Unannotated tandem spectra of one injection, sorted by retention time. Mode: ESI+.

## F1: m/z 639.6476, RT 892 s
m/z	INTENSITY
621.6160	96
639.6398	895
639.6470	804
639.6541	1000

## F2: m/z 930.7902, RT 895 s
m/z	INTENSITY
872.7056	95
930.7818	789
930.7947	1000
930.8034	521

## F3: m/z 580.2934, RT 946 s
m/z	INTENSITY
301.1281	183
301.1355	734
301.1428	626
301.1575	295
302.1342	334
302.1440	680
302.1514	565
302.1612	219
580.2901	856
580.2969	1000

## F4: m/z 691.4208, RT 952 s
m/z	INTENSITY
301.1354	327
301.1403	406
301.1452	570
413.2459	247
413.2574	952
413.2660	873
413.2717	705
413.2832	622
691.4169	1000
691.4281	873

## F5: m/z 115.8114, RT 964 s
m/z	INTENSITY
72.0818	56
74.0978	1000

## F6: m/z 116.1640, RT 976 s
m/z	INTENSITY
72.0831	66
74.0979	1000

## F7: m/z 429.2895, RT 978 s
m/z	INTENSITY
59.0630	196
173.0349	196
371.1581	196
429.2849	1000
429.2937	1000

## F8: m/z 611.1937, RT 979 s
m/z	INTENSITY
356.0602	75
611.1894	1000
611.1998	498

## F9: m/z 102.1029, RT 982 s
m/z	INTENSITY
58.0674	209
60.0478	1000
60.0840	895
72.0833	103
74.0968	442
74.1005	368

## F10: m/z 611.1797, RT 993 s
m/z	INTENSITY
355.0594	81
611.1736	1000
611.1876	959

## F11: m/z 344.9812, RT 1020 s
m/z	INTENSITY
262.9692	211
262.9784	648
262.9899	437
286.9520	211
344.9785	1000

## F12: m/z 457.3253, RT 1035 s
m/z	INTENSITY
59.0611	227
59.0698	152
117.1115	152
173.0294	152
198.9892	227
440.2640	227
457.3303	1000

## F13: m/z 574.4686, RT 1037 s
m/z	INTENSITY
59.0587	29
59.0641	148
574.4680	1000
574.4748	606

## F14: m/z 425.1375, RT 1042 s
m/z	INTENSITY
59.0621	163
425.1383	1000

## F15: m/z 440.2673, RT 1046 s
m/z	INTENSITY
198.9873	391
311.1146	163
311.1221	217
358.0360	109
423.2257	163
423.2373	337
423.2489	217
423.3332	109
440.2641	1000
440.2729	554

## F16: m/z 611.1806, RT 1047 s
m/z	INTENSITY
355.0667	36
356.0604	55
550.9274	55
553.3343	36
611.1757	643
611.1827	1000

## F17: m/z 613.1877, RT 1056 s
m/z	INTENSITY
612.9218	109
612.9988	163
613.1702	663
613.1772	891
613.1912	1000
613.2052	391
613.2927	337
613.3417	283
613.3557	283
613.4467	163
613.4677	554
613.4781	391
613.4921	391
613.4991	446
613.5096	391
613.5656	163

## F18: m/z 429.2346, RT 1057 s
m/z	INTENSITY
59.0621	102
59.0664	158
371.3328	102
429.2386	1000

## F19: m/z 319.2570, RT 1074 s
m/z	INTENSITY
105.0268	38
128.9468	38
234.9398	38
236.9843	38
274.9056	77
319.2523	681
319.2574	1000

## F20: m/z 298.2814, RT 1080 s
m/z	INTENSITY
206.1948	103
248.2377	211
248.2444	160
253.9152	103
265.2602	52
266.2483	160
266.2552	263
266.2621	160
280.1210	52
280.1565	52
280.2085	52
280.2321	52
298.2836	1000

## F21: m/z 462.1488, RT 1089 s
m/z	INTENSITY
341.0161	168
429.0772	332
429.0860	277
429.0918	223
429.1153	168
445.1103	723
445.1163	723
445.1222	1000
445.1371	277
445.1461	277
462.1449	886
462.1541	554

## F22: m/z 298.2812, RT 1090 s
m/z	INTENSITY
248.2444	299
248.2578	152
266.2505	201
266.2598	348
280.9563	49
281.1363	49
281.1671	49
281.2003	49
282.0444	49
298.2811	1000

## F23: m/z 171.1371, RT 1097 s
m/z	INTENSITY
55.0561	323
58.0716	323
83.0824	645
89.0695	645
89.0721	1000
89.0801	645

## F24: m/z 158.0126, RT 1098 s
m/z	INTENSITY
97.9924	132
98.9711	349
98.9753	1000
98.9795	477
158.0095	740
158.0130	958

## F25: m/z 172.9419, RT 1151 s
m/z	INTENSITY
89.0388	364
131.0792	1000
131.0825	636
154.9273	364
172.9419	364

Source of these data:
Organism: Homo sapiens
Preparation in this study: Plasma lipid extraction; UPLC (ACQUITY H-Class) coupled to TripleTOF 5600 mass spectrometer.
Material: plasma
Title: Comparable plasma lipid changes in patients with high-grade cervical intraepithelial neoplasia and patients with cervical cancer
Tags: Cervical cancer, Lipid metabolism
Repository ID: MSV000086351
